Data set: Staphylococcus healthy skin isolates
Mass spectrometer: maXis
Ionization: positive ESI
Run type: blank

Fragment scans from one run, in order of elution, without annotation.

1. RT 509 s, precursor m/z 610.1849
#m/e, Rel. Int.
167.0444, 13.9
173.1026, 14.2
221.0519, 17.3
223.0548, 17.0
239.0915, 22.7
264.9698, 14.8
266.9974, 28.8
269.9760, 16.1
281.0391, 16.7
281.0594, 19.7
283.0343, 19.4
285.0078, 78.8
299.0586, 44.6
300.0663, 24.9
341.0329, 29.1
344.9821, 23.0
355.0751, 100.0
356.0770, 73.6
357.0292, 19.1
357.0653, 17.3
371.0875, 18.8
372.1258, 15.5
373.0208, 15.1
373.0781, 22.7
384.1531, 16.7
396.9546, 17.0
401.9774, 17.6
418.9843, 15.5

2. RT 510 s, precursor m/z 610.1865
#m/e, Rel. Int.
121.1019, 12.5
149.0466, 14.5
239.0850, 34.7
267.8351, 10.5
268.2986, 11.2
268.9824, 10.7
271.9752, 12.5
281.0986, 12.1
285.0081, 24.4
287.0173, 20.8
292.2330, 14.3
299.0619, 58.2
300.0560, 12.8
308.1198, 15.9
326.9517, 11.0
355.0189, 20.6
355.0700, 100.0
356.0599, 15.0
356.0720, 19.7
357.0703, 16.3
373.0904, 21.9
374.1003, 17.2
416.0385, 14.1
418.9986, 12.3
419.9843, 23.9
420.9922, 11.9
595.2334, 10.7
610.1880, 47.9

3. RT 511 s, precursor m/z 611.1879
#m/e, Rel. Int.
149.0323, 16.2
157.1279, 16.5
168.0548, 20.7
221.0839, 29.3
225.0611, 17.4
234.1712, 19.5
239.0084, 23.2
239.0884, 39.6
253.1481, 21.0
281.0525, 21.0
285.0152, 36.9
286.0070, 25.6
299.0614, 54.9
307.3086, 16.8
355.0748, 93.6
356.0769, 68.6
357.0582, 25.3
371.1156, 19.2
373.0803, 25.9
384.9618, 23.2
403.0031, 25.6
410.0438, 21.9
419.9859, 24.1
455.9561, 21.3
562.5094, 14.9
578.1429, 21.6
579.0945, 15.5
611.1866, 100.0

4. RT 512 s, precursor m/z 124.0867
#m/e, Rel. Int.
124.0506, 10.7
124.0865, 100.0

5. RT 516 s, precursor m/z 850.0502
#m/e, Rel. Int.
155.0003, 8.3
160.8168, 6.5
171.1024, 8.0
193.9881, 13.0
226.9028, 7.9
232.9209, 7.9
233.9422, 10.0
246.9128, 8.2
247.9291, 6.7
291.2240, 7.4
309.1378, 8.9
315.9308, 6.7
319.9366, 23.9
391.9319, 9.2
449.9651, 10.9
451.9431, 13.3
458.9606, 7.9
471.9625, 8.8
483.0171, 7.3
543.9641, 8.2
551.5018, 7.3
563.9465, 6.4
675.9634, 16.0
694.9956, 11.3
807.8570, 6.5
807.9907, 100.0
808.9861, 20.4
850.0432, 48.7

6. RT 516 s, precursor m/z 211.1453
#m/e, Rel. Int.
98.0597, 100.0
183.1335, 90.3

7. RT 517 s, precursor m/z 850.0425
#m/e, Rel. Int.
99.0450, 8.6
175.1353, 7.2
175.9403, 7.2
245.9278, 7.5
248.9251, 9.0
256.9696, 9.9
258.9627, 7.5
259.0624, 7.5
259.1722, 9.9
281.0482, 9.0
284.8139, 7.2
304.9229, 10.1
350.9423, 9.0
354.9953, 7.7
391.9277, 6.9
451.9527, 15.5
477.2909, 8.3
543.9682, 10.1
675.9780, 20.4
676.9803, 12.5
757.3401, 6.9
807.8315, 7.5
807.8932, 7.5
808.0026, 100.0
808.9493, 11.3
809.0071, 52.1
810.0004, 10.5
850.0441, 33.0

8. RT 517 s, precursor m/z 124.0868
#m/e, Rel. Int.
77.5854, 3.9
124.0876, 100.0

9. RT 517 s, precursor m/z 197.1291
#m/e, Rel. Int.
91.0519, 13.3
169.1354, 13.7
181.1220, 4.3
182.0918, 2.3
197.1324, 100.0

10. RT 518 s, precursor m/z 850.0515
#m/e, Rel. Int.
209.9390, 10.3
231.1378, 10.3
233.1743, 14.7
283.0374, 8.1
301.0305, 12.6
308.8910, 7.8
315.1892, 6.7
360.8989, 6.7
404.9272, 8.4
487.6919, 7.8
501.0352, 7.9
543.9532, 19.4
563.9609, 13.3
584.9179, 7.6
584.9484, 7.8
597.9614, 7.9
614.9797, 10.1
627.3224, 11.5
655.9807, 14.0
667.1299, 7.1
675.9666, 15.7
677.0016, 8.9
807.8474, 10.5
808.0018, 100.0
808.9639, 18.6
809.0344, 15.7
809.9698, 8.3
850.0504, 50.6

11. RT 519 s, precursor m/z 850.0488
#m/e, Rel. Int.
228.9240, 7.4
237.9423, 7.5
245.9324, 21.4
299.9479, 8.1
319.9420, 7.5
322.9452, 7.1
337.9441, 9.9
348.9692, 7.7
370.9795, 8.1
400.9358, 7.5
412.9612, 8.0
441.9232, 8.7
465.7158, 10.5
469.9808, 7.4
471.9513, 10.4
523.9265, 9.3
543.9682, 9.0
563.9472, 8.7
583.9780, 7.2
631.5245, 8.3
655.9780, 9.8
675.9792, 24.8
765.9186, 7.7
807.7080, 7.1
807.9063, 17.9
807.9962, 100.0
808.9555, 12.3
809.0048, 23.5

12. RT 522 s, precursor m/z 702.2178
#m/e, Rel. Int.
223.0650, 32.3
224.0606, 9.3
225.0552, 16.0
227.0404, 12.8
268.9815, 14.5
281.0523, 18.6
285.0101, 27.7
297.0328, 14.5
297.0818, 44.2
299.0629, 27.8
300.0571, 14.4
324.9917, 10.8
355.0670, 69.9
356.0677, 18.5
359.0374, 29.6
371.1005, 100.0
372.0978, 31.2
373.0722, 10.7
373.1049, 21.4
389.1106, 11.1
391.1091, 10.2
429.0889, 29.1
430.0994, 14.2
431.1030, 11.8
445.1144, 68.8
446.1315, 20.2
447.1089, 17.3
702.2156, 11.1

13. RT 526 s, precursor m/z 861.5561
#m/e, Rel. Int.
163.1089, 29.0
267.1229, 15.0
309.1356, 10.4
415.1805, 53.4
416.1841, 21.0
471.1551, 8.1
471.2347, 57.9
472.2407, 24.0
527.3026, 100.0
528.3035, 21.0
563.2348, 15.4
564.2339, 10.4
581.2411, 14.3
619.2619, 9.9
619.2923, 9.1
620.2886, 12.5
637.3095, 24.6
638.3065, 14.8
675.3527, 22.6
693.3024, 13.3
693.3652, 43.4
694.3682, 23.4
731.3939, 23.4
749.4374, 29.0
750.4078, 17.2
750.4520, 10.2
751.4445, 10.2
843.5331, 9.3

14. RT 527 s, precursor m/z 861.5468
#m/e, Rel. Int.
163.1159, 16.5
164.1141, 9.4
219.1736, 30.7
268.1169, 10.6
365.1934, 10.8
415.1711, 100.0
416.1854, 13.9
417.1776, 13.4
471.2377, 55.6
472.2359, 21.5
527.2312, 9.9
527.3059, 60.9
528.2660, 13.0
528.3091, 30.6
529.3176, 8.7
563.2253, 25.9
619.2908, 9.1
637.3112, 14.6
638.2964, 10.3
675.3621, 24.1
693.2902, 10.5
693.3612, 30.1
694.3621, 17.7
731.4028, 13.1
732.4089, 13.0
749.4148, 45.1
750.4294, 30.6
843.5281, 11.7

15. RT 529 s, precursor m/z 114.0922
#m/e, Rel. Int.
114.0593, 23.4
114.0939, 100.0
114.2085, 4.5
114.2517, 3.4

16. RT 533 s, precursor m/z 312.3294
#m/e, Rel. Int.
222.1098, 4.8
246.9796, 4.9
250.9732, 6.1
270.2550, 9.6
270.2886, 7.7
275.2813, 7.0
279.1857, 1.9
310.2312, 7.8
310.3175, 9.2
312.3295, 100.0

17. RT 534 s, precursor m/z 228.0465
#m/e, Rel. Int.
160.0338, 4.7
182.1619, 19.4
211.1057, 26.4
228.0438, 100.0

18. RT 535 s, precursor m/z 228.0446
#m/e, Rel. Int.
86.1008, 13.4
125.0584, 10.0
155.1344, 12.6
181.0878, 20.7
200.9608, 8.7
201.1341, 10.8
228.0453, 100.0

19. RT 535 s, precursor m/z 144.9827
#m/e, Rel. Int.
121.9144, 25.2
121.9632, 71.4
122.9694, 18.9
123.9709, 17.7
126.1007, 26.9
144.9800, 100.0

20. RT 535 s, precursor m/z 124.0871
#m/e, Rel. Int.
123.0445, 13.1
124.0429, 6.2
124.0893, 100.0

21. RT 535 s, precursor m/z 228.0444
#m/e, Rel. Int.
88.0274, 13.2
128.0351, 15.9
169.0878, 15.3
191.1472, 16.7
200.1310, 20.4
209.0297, 10.2
226.1752, 14.2
228.0457, 100.0

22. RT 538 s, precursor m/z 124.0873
#m/e, Rel. Int.
123.0933, 2.7
123.9614, 3.4
124.0862, 100.0
124.2343, 2.0
124.3713, 1.8

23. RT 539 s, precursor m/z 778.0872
#m/e, Rel. Int.
201.1008, 16.8
223.0575, 12.9
226.0349, 11.9
285.0038, 9.9
298.9198, 18.6
300.0363, 9.9
317.9267, 12.1
355.0558, 10.9
358.8145, 10.9
371.1028, 14.6
413.0593, 12.1
446.0870, 9.2
449.9723, 16.3
501.9506, 16.3
523.4684, 10.9
541.9654, 12.6
659.3556, 10.2
680.4427, 11.4
693.8763, 11.9
693.9324, 18.1
693.9890, 100.0
694.9614, 24.3
735.8897, 10.6
735.9647, 16.8
736.0215, 11.1
763.6567, 14.9
774.5261, 10.2
775.4351, 10.6

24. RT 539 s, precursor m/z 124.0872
#m/e, Rel. Int.
123.1150, 10.5
124.0892, 100.0

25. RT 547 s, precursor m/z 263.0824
#m/e, Rel. Int.
235.0940, 12.8
261.1187, 24.6
263.0797, 100.0

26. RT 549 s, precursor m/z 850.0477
#m/e, Rel. Int.
117.0901, 6.6
125.0715, 6.0
167.0514, 5.6
173.9961, 7.4
227.9266, 5.3
236.9649, 6.3
245.9252, 8.3
288.0028, 5.1
299.9372, 6.9
301.1017, 6.6
309.1415, 5.3
317.9315, 5.6
319.8908, 4.7
319.9323, 10.8
328.9732, 7.4
359.8412, 7.6
431.9374, 8.3
436.9304, 6.1
446.1200, 6.8
465.3475, 5.6
471.9649, 5.0
655.9689, 7.1
675.9436, 13.8
675.9857, 8.1
807.8738, 14.8
807.9943, 100.0
808.9441, 5.6
809.0021, 18.5

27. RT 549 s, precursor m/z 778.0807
#m/e, Rel. Int.
118.0846, 16.8
190.8988, 16.8
223.0645, 27.2
225.0408, 31.5
233.1502, 17.9
236.9700, 18.8
244.9242, 16.5
265.0206, 28.3
277.9200, 14.2
281.0451, 21.1
299.0683, 46.8
355.0705, 33.0
356.0512, 20.8
357.0744, 18.2
359.0356, 24.3
361.0157, 23.1
371.1060, 26.6
372.1066, 15.0
431.0894, 28.0
445.1134, 16.8
541.9637, 14.5
608.5309, 15.0
693.9357, 37.9
693.9883, 100.0
695.0021, 30.9
736.0551, 38.4
774.5280, 15.9
778.0918, 30.1

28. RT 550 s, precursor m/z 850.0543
#m/e, Rel. Int.
172.0139, 8.6
225.9258, 6.3
254.9662, 6.4
346.9110, 5.8
355.0683, 10.0
372.1029, 9.5
412.2702, 5.8
417.1580, 6.3
429.9422, 7.7
446.1279, 5.6
451.9485, 6.4
543.9661, 11.9
563.9659, 5.8
573.9319, 6.1
574.5602, 5.8
609.9644, 6.0
636.0068, 8.7
655.9751, 7.5
657.4641, 6.3
675.9758, 13.3
676.9940, 8.0
679.0140, 6.8
695.9763, 6.2
807.8665, 14.2
808.0092, 100.0
809.0007, 16.6
830.1230, 8.8
850.0509, 36.9

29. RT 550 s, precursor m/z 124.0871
#m/e, Rel. Int.
123.0932, 5.5
124.0552, 14.0
124.0872, 100.0

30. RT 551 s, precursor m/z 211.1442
#m/e, Rel. Int.
155.0799, 13.1
165.1194, 8.2
195.1225, 8.2
211.1465, 100.0

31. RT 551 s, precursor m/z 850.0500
#m/e, Rel. Int.
236.9614, 7.4
247.9321, 7.2
277.1114, 7.0
285.0138, 7.0
309.9812, 10.3
316.9135, 7.2
349.1519, 7.0
352.1589, 7.2
355.0695, 7.0
371.0889, 22.3
373.0936, 7.0
445.1348, 10.3
471.9610, 10.6
479.9741, 11.1
519.1353, 8.0
543.9680, 16.0
578.1416, 7.9
583.9847, 9.3
594.1809, 8.2
675.9429, 8.3
675.9993, 13.9
808.0061, 100.0
808.9893, 16.8
809.0247, 20.8
810.0078, 16.3
813.1689, 7.7
815.5328, 10.4
850.0441, 45.0

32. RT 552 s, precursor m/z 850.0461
#m/e, Rel. Int.
174.8058, 7.2
175.9915, 11.4
266.9876, 7.4
269.0092, 8.4
271.9341, 8.8
285.0103, 9.6
299.0739, 8.6
310.8373, 7.4
339.2670, 9.1
355.0768, 22.1
357.0640, 11.9
360.0224, 8.8
371.0957, 10.8
372.0914, 11.4
375.0797, 7.4
388.9900, 8.0
421.9199, 7.4
431.9495, 9.8
445.1159, 9.4
504.0976, 7.2
563.9548, 9.3
655.9552, 8.6
655.9809, 7.4
675.9991, 20.4
807.9043, 12.2
807.9997, 100.0
808.9899, 17.8
850.0382, 35.5

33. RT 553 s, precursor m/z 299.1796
#m/e, Rel. Int.
89.0583, 92.1
189.0565, 88.9
200.1602, 93.7
224.8895, 74.6
236.0697, 65.1
253.1673, 79.4
257.2467, 85.7
279.2364, 44.4
282.2285, 100.0

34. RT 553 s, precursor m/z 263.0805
#m/e, Rel. Int.
203.1060, 100.0
219.1143, 13.4
243.2135, 42.7
253.8843, 41.5

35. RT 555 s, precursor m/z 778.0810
#m/e, Rel. Int.
155.0403, 19.8
237.1087, 11.3
254.2885, 16.9
281.9357, 13.7
284.9854, 14.8
297.9337, 27.2
299.0487, 13.7
300.0639, 13.2
300.0796, 15.6
309.1272, 13.2
324.9714, 18.2
356.0603, 33.5
357.0808, 17.4
372.0811, 21.6
410.9519, 13.2
429.9478, 23.7
431.0809, 16.6
445.1126, 12.4
446.1216, 12.7
499.0469, 13.5
541.9636, 20.6
561.9637, 22.9
565.5197, 20.8
693.8459, 12.1
693.9107, 15.0
693.9985, 100.0
694.9790, 18.5
736.0278, 24.5

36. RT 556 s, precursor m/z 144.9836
#m/e, Rel. Int.
102.9517, 26.0
103.9552, 26.0
121.9644, 72.8
144.9849, 100.0

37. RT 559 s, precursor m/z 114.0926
#m/e, Rel. Int.
113.0507, 12.8
114.0652, 14.1
114.0919, 100.0
114.1154, 5.1

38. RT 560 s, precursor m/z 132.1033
#m/e, Rel. Int.
86.0846, 20.2
121.9649, 15.6
132.1046, 100.0

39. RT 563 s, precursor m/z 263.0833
#m/e, Rel. Int.
220.0905, 100.0
234.1149, 81.6
235.0891, 59.2

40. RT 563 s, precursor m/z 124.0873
#m/e, Rel. Int.
123.0974, 25.1
124.0594, 27.0
124.0864, 100.0
124.1416, 9.3

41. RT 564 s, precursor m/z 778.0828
#m/e, Rel. Int.
157.1159, 18.4
167.0603, 18.1
167.1203, 12.2
231.1549, 15.4
245.9511, 19.0
246.2270, 19.3
260.1574, 15.7
266.9976, 11.9
268.9346, 15.4
305.1239, 12.2
355.0741, 11.6
360.0387, 12.8
361.0012, 19.0
365.1424, 13.6
371.1034, 40.6
382.1152, 12.2
409.9477, 28.2
429.9515, 19.3
446.1275, 13.6
525.9442, 12.2
561.9370, 13.6
565.5428, 11.9
610.2542, 13.1
693.9919, 100.0
697.6736, 11.9
736.0425, 53.7
737.0283, 25.8
778.0806, 73.3

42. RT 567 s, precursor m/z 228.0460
#m/e, Rel. Int.
85.0322, 19.8
91.0540, 17.2
181.1018, 22.5
199.1840, 10.1
228.0443, 100.0

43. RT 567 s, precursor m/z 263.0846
#m/e, Rel. Int.
211.0607, 14.3
217.0893, 19.0
234.0735, 25.3
235.0882, 76.7
263.0851, 100.0

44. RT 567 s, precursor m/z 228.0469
#m/e, Rel. Int.
83.0388, 10.1
146.9411, 8.3
167.1490, 8.3
181.0984, 11.3
182.1521, 8.1
221.0991, 3.1
228.0472, 100.0

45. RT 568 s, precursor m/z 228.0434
#m/e, Rel. Int.
211.0934, 4.4
226.0728, 5.0
228.0410, 100.0

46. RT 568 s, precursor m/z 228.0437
#m/e, Rel. Int.
95.0544, 7.3
125.9521, 7.9
143.0648, 8.8
181.0967, 6.4
211.1007, 6.0
228.0451, 100.0

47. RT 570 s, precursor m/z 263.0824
#m/e, Rel. Int.
103.0159, 2.8
191.0709, 10.0
219.0957, 36.3
234.0709, 5.9
235.1048, 15.6
235.8234, 5.5
235.9293, 4.7
263.0812, 100.0

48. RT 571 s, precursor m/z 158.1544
#m/e, Rel. Int.
117.9595, 31.3
158.1551, 100.0

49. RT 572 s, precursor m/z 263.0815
#m/e, Rel. Int.
171.1000, 13.5
172.1180, 20.4
202.8732, 10.7
207.0400, 3.4
236.1013, 17.6
238.8793, 17.9
247.1745, 8.5
263.0817, 100.0

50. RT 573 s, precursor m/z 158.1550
#m/e, Rel. Int.
102.0904, 22.8
133.9684, 17.1
158.1566, 100.0

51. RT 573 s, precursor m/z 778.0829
#m/e, Rel. Int.
87.0444, 25.6
138.0990, 22.9
154.1359, 22.5
216.9602, 17.8
228.8906, 15.5
228.9179, 18.6
239.9917, 17.4
286.0192, 15.1
297.0816, 23.3
297.9290, 17.1
298.9301, 24.0
299.0606, 36.8
317.8872, 19.4
317.9355, 24.8
337.9633, 12.8
345.9597, 16.3
355.9653, 14.3
409.9534, 20.5
415.8734, 24.0
445.1247, 20.2
462.9861, 14.0
579.9869, 14.7
619.5217, 28.7
693.8307, 17.1
693.8887, 14.3
693.9881, 100.0
735.9905, 40.7
736.0657, 24.4
